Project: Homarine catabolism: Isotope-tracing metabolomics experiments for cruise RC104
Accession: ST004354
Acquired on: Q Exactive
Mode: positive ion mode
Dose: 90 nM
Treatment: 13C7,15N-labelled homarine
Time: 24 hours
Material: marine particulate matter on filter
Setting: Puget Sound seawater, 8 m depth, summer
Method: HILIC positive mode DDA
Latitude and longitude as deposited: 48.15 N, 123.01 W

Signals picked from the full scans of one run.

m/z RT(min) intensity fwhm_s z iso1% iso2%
880.4878 14.73 4.4e4 20 1 87 31
482.9647 14.73 4.1e4 25 - - -
364.0140 14.73 3.7e4 12 - - -
597.9586 14.73 3.6e4 38 - - -
467.9222 14.73 3.5e4 15 - - -
350.9316 14.73 3.2e4 22 - - -
276.0528 14.73 3.2e4 15 - - -
249.0182 14.73 3.1e4 16 - - -
651.4981 14.73 2.9e4 18 - - -
246.0213 14.73 2.8e4 32 - - -
711.9876 14.73 1.9e4 12 - - -
690.9704 14.73 1.9e4 12 - - -
577.9721 14.73 1.8e4 13 - - -
232.9992 14.73 1.5e4 15 - - -
462.9786 14.73 1.3e4 11 - - -
195.9587 14.73 1.3e4 31 - - -
828.8805 14.73 1.1e4 33 - - -
599.9541 14.73 1.1e4 20 - - -
881.9855 14.73 1.0e4 9 2 128 -
536.5044 14.73 1.0e4 18 - - -
181.1627 14.73 9.6e3 67 - - -
826.9832 14.73 9.6e3 15 - - -
252.0215 14.73 9.5e3 10 - - -
600.8887 14.73 8.4e3 8 - - -
296.9346 14.73 8.3e3 23 - - -
226.1800 14.73 8.2e3 49 - - -
450.8878 14.73 7.9e3 31 - - -
187.1263 14.73 7.9e3 32 - - -
234.1335 14.73 6.7e3 51 - - -
88.0221 14.73 6.7e3 18 - - -
263.0872 14.73 6.6e3 21 - - -
122.5473 14.74 7.6e4 292 - - -
221.0076 14.74 5.0e4 38 1 14 -
766.4924 14.74 4.5e4 18 1 27 -
60.0582 14.74 4.2e4 26 - - -
650.5002 14.74 4.1e4 15 - - -
826.8847 14.74 3.1e4 19 - - -
712.9524 14.74 2.5e4 22 - - -
245.0240 14.74 2.4e4 33 - - -
466.9262 14.74 2.0e4 16 - - -
596.9934 14.74 2.0e4 13 - - -
134.0319 14.74 1.4e4 15 - - -
482.0008 14.74 1.3e4 15 - - -
254.9726 14.74 1.3e4 22 - - -
827.9460 14.74 1.2e4 36 - - -
147.0916 14.74 1.1e4 246 - - -
492.3234 14.74 9.4e3 49 - - -
824.4883 14.74 9.2e3 11 - - -
825.4678 14.74 8.2e3 16 - - -
880.9874 14.74 7.8e3 22 - - -
483.8989 14.76 3.5e4 20 - - -
263.9940 14.76 1.6e4 25 - - -
353.9974 14.76 1.4e4 21 - - -
245.0271 14.76 1.4e4 25 - - -
274.2738 14.76 1.4e4 25 - - -
234.1851 14.76 1.0e4 109 - - -
812.9039 14.76 9.5e3 19 - - -
710.9914 14.76 9.2e3 15 - - -
251.9154 14.76 9.1e3 26 - - -
139.9789 14.76 7.7e3 25 - - -
235.9504 14.79 2.7e4 25 - - -
621.0343 14.79 8.7e3 26 - - -
485.8956 14.79 8.4e3 21 - - -
268.9508 14.79 8.2e3 26 - - -
427.9647 14.79 8.1e3 10 - - -
114.0552 14.79 6.9e3 19 - - -
146.0754 14.79 6.8e3 71 - - -
215.0866 14.81 1.7e4 58 - - -
765.9938 14.81 1.1e4 19 - - -
222.9675 14.81 9.1e3 28 - - -
86.0799 14.81 8.6e3 227 - - -
297.0566 14.83 1.5e4 20 - - -
179.0637 14.83 9.0e3 71 - - -
175.1441 14.83 8.6e3 16 - - -
334.9719 14.83 8.1e3 22 - - -
170.0964 14.83 7.8e3 110 - - -
210.0609 14.83 7.6e3 15 - - -
163.0753 14.86 8.4e3 302 - - -
144.1019 14.86 7.0e3 62 - - -
121.0762 14.86 6.7e3 19 - - -
230.0844 14.90 1.1e4 54 - - -
130.0500 14.90 7.0e3 51 - - -
101.0794 14.92 7.0e3 21 - - -
215.1455 14.92 7.0e3 18 - - -
825.4684 14.95 6.9e3 9 - - -
134.0964 14.98 7.7e3 129 - - -
767.9724 15.00 7.4e3 7 - - -
87.0558 15.00 7.4e3 20 - - -
187.0002 15.02 7.5e3 15 - - -
197.2012 15.05 6.6e3 61 - - -
215.0808 15.07 7.1e4 13 - - -
716.8468 15.07 1.8e4 15 - - -
202.0855 15.07 1.7e4 10 - - -
352.2592 15.07 1.1e4 82 - - -
831.8398 15.07 7.8e3 10 - - -
601.8527 15.09 2.1e4 15 - - -
700.8686 15.09 8.4e3 13 - - -
624.9284 15.09 8.4e3 9 - - -
585.8747 15.09 7.6e3 19 - - -
487.9201 15.09 7.5e3 9 - - -
717.9076 15.09 6.8e3 7 - - -
739.9219 15.09 6.7e3 7 - - -
189.0903 15.12 3.6e4 12 - - -
486.8587 15.12 3.3e4 12 - - -
509.9346 15.12 1.1e4 9 - - -
396.3946 15.12 1.1e4 87 - - -
166.0498 15.12 7.4e3 49 - - -
606.8076 15.12 7.3e3 12 - - -
213.0985 15.14 4.6e4 31 - - -
257.1527 15.14 4.0e4 10 - - -
412.8912 15.14 2.7e4 9 - - -
257.9322 15.14 2.7e4 12 - - -
270.1480 15.14 2.6e4 13 - - -
371.8646 15.14 2.4e4 10 - - -
470.8812 15.14 2.2e4 14 - - -
396.9136 15.14 2.0e4 12 - - -
520.3550 15.14 1.5e4 25 - - -
491.8140 15.14 1.2e4 10 - - -
281.0082 15.14 1.2e4 9 - - -
493.8828 15.14 1.0e4 9 - - -
372.9262 15.14 9.9e3 12 - - -
395.9153 15.14 8.7e3 19 - - -
240.9058 15.14 7.6e3 10 - - -
129.0660 15.14 7.1e3 68 - - -
526.8235 15.14 6.8e3 7 - - -
338.9238 15.17 4.6e4 15 - - -
285.9636 15.17 3.0e4 15 - - -
417.8465 15.17 2.1e4 12 - - -
322.9463 15.17 1.8e4 15 - - -
394.9405 15.17 1.5e4 10 - - -
158.9125 15.17 1.2e4 22 - - -
309.0395 15.17 1.0e4 13 - - -
514.8901 15.17 1.0e4 9 - - -
440.9225 15.17 8.8e3 10 - - -
401.8688 15.17 8.4e3 12 - - -
436.8785 15.17 6.7e3 6 - - -
297.8973 15.19 4.7e4 16 - - -
166.0145 15.19 4.2e4 19 - - -
284.1967 15.19 3.8e4 387 1 17 -
262.8877 15.19 3.3e4 18 - - -
183.9651 15.19 2.4e4 23 - - -
320.9732 15.19 1.7e4 16 - - -
416.8891 15.19 9.7e3 12 - - -
399.8959 15.19 9.0e3 10 - - -
400.9115 15.19 8.2e3 18 - - -
376.8200 15.19 7.6e3 10 - - -
474.8382 15.19 7.6e3 12 - - -
458.8606 15.19 7.4e3 12 - - -
382.8369 15.19 7.3e3 10 - - -
319.8794 15.22 2.8e4 15 - - -
417.8973 15.22 1.2e4 17 - - -
375.8368 15.22 7.9e3 19 - - -
398.8020 15.22 7.8e3 9 - - -
299.9810 15.24 2.1e4 40 - - -
258.9546 15.24 1.4e4 45 - - -
281.9830 15.24 1.2e4 40 - - -
284.8698 15.24 1.0e4 13 - - -
376.8708 15.24 1.0e4 19 - - -
360.9058 15.24 1.0e4 13 - - -
258.9671 15.24 8.6e3 48 - - -
256.9304 15.24 8.3e3 46 - - -
278.8616 15.24 8.2e3 15 - - -
224.9790 15.26 5.9e4 49 - - -
257.9204 15.26 1.7e4 54 - - -
198.8960 15.26 1.3e4 64 - - -
242.9523 15.26 8.0e3 34 - - -
325.8836 15.26 7.3e3 25 - - -
226.9766 15.26 6.8e3 45 - - -
274.9320 15.29 2.3e4 35 - - -
273.8980 15.29 1.5e4 60 - - -
182.0775 15.29 6.9e3 33 - - -
380.9221 15.29 6.8e3 28 - - -
298.9470 15.31 2.6e4 57 - - -
199.9301 15.31 1.5e4 51 - - -
341.8613 15.31 1.5e4 20 - - -
416.8632 15.31 6.8e3 9 - - -
239.9225 15.34 6.8e4 61 - - -
223.9450 15.34 3.1e4 64 1 18 -
340.9038 15.34 2.2e4 60 - - -
180.8944 15.34 1.3e4 47 - - -
256.8864 15.34 9.6e3 84 - - -
364.9447 15.34 8.0e3 35 - - -
164.9205 15.37 6.8e4 67 - - -
217.9405 15.37 1.7e4 45 - - -
204.9130 15.37 1.3e4 57 - - -
211.1077 15.37 8.2e3 70 - - -
315.9586 15.39 2.6e4 40 - - -
105.0743 15.39 1.1e4 74 - - -
313.0001 15.39 8.3e3 215 - - -
225.9797 15.39 7.3e3 41 - - -
153.0901 15.41 1.3e4 77 - - -
231.9505 15.41 8.9e3 20 - - -
314.9246 15.41 8.8e3 19 - - -
179.1624 15.41 6.7e3 12 - - -
232.9844 15.43 1.9e4 27 - - -
323.8922 15.43 7.5e3 67 - - -
289.9251 15.46 8.6e3 25 - - -
211.0027 15.46 8.3e3 29 - - -
180.1091 15.48 1.5e4 67 - - -
195.0251 15.48 9.3e3 26 - - -
118.0351 15.51 7.6e3 47 - - -
297.9129 15.54 1.3e4 71 - - -
123.0489 15.54 1.0e4 33 - - -
442.8840 15.54 7.1e3 64 - - -
230.9164 15.54 7.0e3 16 - - -
203.1503 15.56 3.1e4 29 - - -
101.0794 15.56 6.8e3 129 - - -
115.9643 15.56 6.8e3 77 - - -
222.9109 15.58 1.7e4 68 - - -
171.1379 15.58 7.1e3 17 - - -
184.0030 15.63 7.0e3 84 - - -
238.8884 15.66 2.7e4 73 - - -
222.1124 15.66 6.7e3 42 - - -
308.0908 15.68 1.6e4 23 - - -
145.9854 15.71 6.9e3 14 - - -
255.8964 15.73 7.9e3 71 - - -
214.1097 15.75 8.9e3 8 - - -
141.0138 15.78 1.6e4 376 - - -
139.0283 15.78 7.5e3 44 - - -
139.0073 15.80 7.4e3 44 - - -
304.8602 15.83 1.3e4 73 - - -
214.0697 15.83 1.2e4 10 - - -
184.0373 15.83 7.5e3 201 - - -
123.0554 15.83 6.7e3 19 - - -
156.9906 15.85 2.7e4 301 - - -
105.0427 15.85 2.1e4 278 - - -
83.0658 15.85 8.4e3 49 - - -
363.8846 15.85 8.0e3 66 - - -
182.0774 15.85 7.1e3 36 - - -
236.8934 15.85 6.7e3 29 - - -
143.0107 15.87 5.1e4 528 - - -
339.8698 15.92 2.2e4 71 - - -
125.0446 15.92 7.1e3 239 - - -
181.0308 15.94 1.8e4 51 - - -
254.8624 15.97 6.6e3 71 - - -
150.0267 15.99 6.9e3 58 - - -
211.9519 16.02 2.6e4 51 - - -
102.5359 16.04 7.2e3 26 - - -
117.1137 16.11 1.6e4 92 - - -
135.0474 16.16 3.5e4 10 - - -
88.0875 16.16 8.3e3 203 - - -
129.0659 16.16 6.8e3 10 - - -
205.1546 16.21 7.7e3 21 - - -
123.0554 16.21 7.6e3 49 - - -
126.0414 16.21 6.8e3 100 - - -
217.9501 16.28 1.4e4 170 - - -
208.1696 16.31 6.9e3 118 - - -
177.9763 16.38 7.6e3 49 - - -
197.2012 16.38 6.8e3 15 - - -
166.0710 16.38 6.7e3 72 - - -
199.0060 16.50 2.1e4 289 - - -
320.9107 16.55 8.7e3 182 - - -
234.0769 16.58 8.8e3 314 - - -
198.0092 16.60 1.7e4 217 - - -
215.9491 16.60 6.8e3 26 - - -
189.9699 16.62 8.9e3 129 - - -
165.1467 16.65 6.7e3 72 - - -
102.5359 16.67 9.4e3 46 - - -
115.0868 16.69 1.5e4 30 - - -
298.1256 16.69 8.7e3 121 - - -
321.9007 16.72 9.6e3 134 - - -
236.8934 16.72 7.7e3 46 - - -
159.1127 16.72 6.9e3 22 - - -
244.9344 16.72 6.7e3 109 - - -
116.0708 16.77 6.4e4 27 - - -
102.0666 16.77 7.2e3 76 - - -
118.1228 16.79 7.2e3 52 - - -
177.0609 16.79 6.7e3 14 - - -
248.9405 16.82 7.8e3 169 - - -
222.1123 16.82 7.1e3 43 - - -
76.0763 16.84 8.1e3 143 - - -
107.9671 16.86 8.4e3 186 - - -
218.9841 16.89 1.6e4 188 - - -
318.1119 16.89 1.2e4 115 - - -
355.3680 16.89 7.1e3 39 - - -
327.9176 16.93 1.1e4 176 - - -
225.0293 16.98 7.5e3 153 - - -
279.1589 17.03 1.3e4 156 - - -
181.0308 17.05 2.1e4 250 - - -
239.9319 17.05 9.0e3 293 - - -
142.1226 17.05 8.3e3 267 - - -
101.1077 17.10 9.0e3 198 - - -
469.8215 17.10 7.2e3 17 - - -
167.0678 17.10 6.9e3 16 - - -
282.9327 17.10 6.9e3 32 - - -
198.1277 17.13 8.1e3 12 - - -
73.0403 17.13 7.4e3 76 - - -
253.9647 17.18 9.8e3 306 - - -
409.8804 17.20 8.3e3 28 - - -
164.9300 17.20 7.4e3 205 - - -
136.9462 17.20 7.1e3 90 - - -
212.9859 17.23 7.5e4 433 - - -
381.8680 17.23 7.1e3 18 - - -
308.9296 17.27 7.4e3 91 - - -
189.1346 17.32 8.6e3 35 - - -
112.0760 17.40 7.0e3 20 - - -
290.2687 17.40 6.6e3 98 - - -
156.0767 17.42 3.6e4 224 - - -
333.9068 17.42 7.4e3 65 - - -
243.2066 17.44 8.1e3 130 - - -
453.8442 17.47 1.1e4 85 - - -
186.9609 17.47 7.0e3 20 - - -
123.0489 17.49 8.9e3 41 - - -
450.9068 17.52 7.2e3 149 - - -
161.1284 17.54 1.0e4 32 - - -
211.9518 17.56 3.0e4 87 - - -
219.9295 17.56 1.4e4 221 - - -
150.0267 17.56 8.1e3 392 - - -
221.0233 17.56 7.6e3 162 - - -
130.0975 17.56 6.8e3 59 - - -
392.8552 17.56 6.7e3 16 - - -
368.8664 17.59 6.9e3 39 - - -
383.3993 17.61 3.2e4 390 - - -
229.1990 17.61 8.8e3 304 - - -
387.8849 17.61 7.0e3 58 - - -
165.1467 17.61 6.9e3 20 - - -
215.1454 17.64 8.0e3 18 - - -
141.1134 17.64 7.6e3 41 - - -
434.8121 17.64 7.0e3 133 - - -
378.9047 17.68 9.4e3 67 - - -
141.9767 17.68 6.8e3 32 - - -
303.9027 17.71 3.1e4 488 - - -
203.0066 17.71 8.7e3 228 - - -
114.9681 17.73 7.7e3 17 - - -
425.8577 17.76 8.4e3 169 - - -
355.3680 17.76 7.3e3 64 - - -
222.9170 17.78 8.4e3 76 - - -
305.9356 17.83 1.0e4 120 - - -
358.2009 17.83 9.4e3 322 - - -
173.2012 17.83 6.8e3 153 - - -
261.9460 17.85 3.3e4 489 - - -
166.0498 17.85 7.3e3 125 - - -
156.1495 17.85 7.0e3 61 - - -
198.1277 17.85 6.9e3 43 - - -
277.9236 17.87 1.8e4 424 - - -
305.9402 17.87 9.2e3 271 - - -
304.9016 17.87 7.9e3 186 - - -
219.9892 17.90 8.9e3 169 - - -
318.8426 17.92 9.3e3 347 - - -
300.9044 17.92 8.9e3 162 - - -
387.8849 17.92 7.3e3 44 - - -
247.9065 17.92 7.2e3 69 - - -
361.8931 17.95 8.6e3 207 - - -
361.9190 17.95 6.7e3 143 - - -
308.9295 17.99 6.7e3 40 - - -
170.0683 18.02 2.2e4 21 - - -
153.9577 18.07 1.3e4 253 - - -
163.0753 18.07 9.5e3 206 - - -
339.8697 18.07 8.3e3 47 - - -
211.9519 18.09 3.4e4 260 - - -
156.9826 18.11 8.3e3 369 - - -
422.8945 18.14 7.7e3 71 - - -
180.0027 18.16 6.7e3 40 - - -
384.4026 18.18 1.1e4 116 - - -
177.9763 18.18 8.1e3 129 - - -
125.0823 18.18 8.0e3 82 - - -
492.3232 18.18 7.1e3 11 - - -
123.0554 18.21 1.5e4 75 - - -
112.0872 18.23 7.4e3 231 - - -
236.8934 18.26 8.3e3 70 - - -
208.1696 18.26 6.7e3 22 - - -
102.5359 18.28 9.1e3 31 - - -
95.0189 18.28 8.1e3 28 - - -
114.5586 18.31 7.7e3 7 - - -
213.2820 18.31 7.3e3 11 - - -
274.9060 18.31 6.8e3 76 - - -
381.8680 18.33 8.4e3 62 - - -
469.8213 18.33 7.2e3 13 - - -
118.1228 18.33 6.7e3 72 - - -
173.1285 18.35 7.3e3 39 - - -
255.0973 18.40 1.2e4 59 - - -
136.9462 18.40 7.3e3 79 - - -
187.1263 18.40 6.8e3 40 - - -
340.2673 18.42 2.3e4 460 - - -
324.2167 18.42 9.9e3 171 - - -
308.9296 18.45 6.8e3 19 - - -
290.2687 18.47 7.2e3 61 - - -
355.3678 18.47 6.9e3 53 - - -
247.9065 18.54 7.0e3 93 - - -
75.0941 18.54 6.7e3 27 - - -
209.0747 18.57 1.3e4 36 - - -
76.0763 18.57 8.0e3 36 - - -
249.0671 18.57 7.2e3 23 - - -
226.0861 18.59 1.6e4 35 - - -
267.1126 18.59 1.3e4 33 - - -
291.0237 18.59 1.2e4 29 - - -
109.1015 18.59 8.6e3 103 - - -
231.0691 18.59 8.1e3 23 - - -
114.5586 18.61 1.0e4 37 - - -
252.1440 18.61 6.7e3 57 - - -
228.9511 18.61 6.6e3 20 - - -
191.0766 18.64 2.1e4 32 - - -
225.0521 18.64 1.4e4 33 - - -
222.1123 18.64 7.6e3 23 - - -
210.1088 18.64 7.3e3 19 - - -
128.0707 18.66 3.3e4 35 - - -
99.0921 18.66 1.6e4 40 - - -
266.0786 18.66 1.6e4 34 - - -
313.1431 18.66 1.1e4 162 - - -
331.0162 18.66 7.7e3 33 - - -
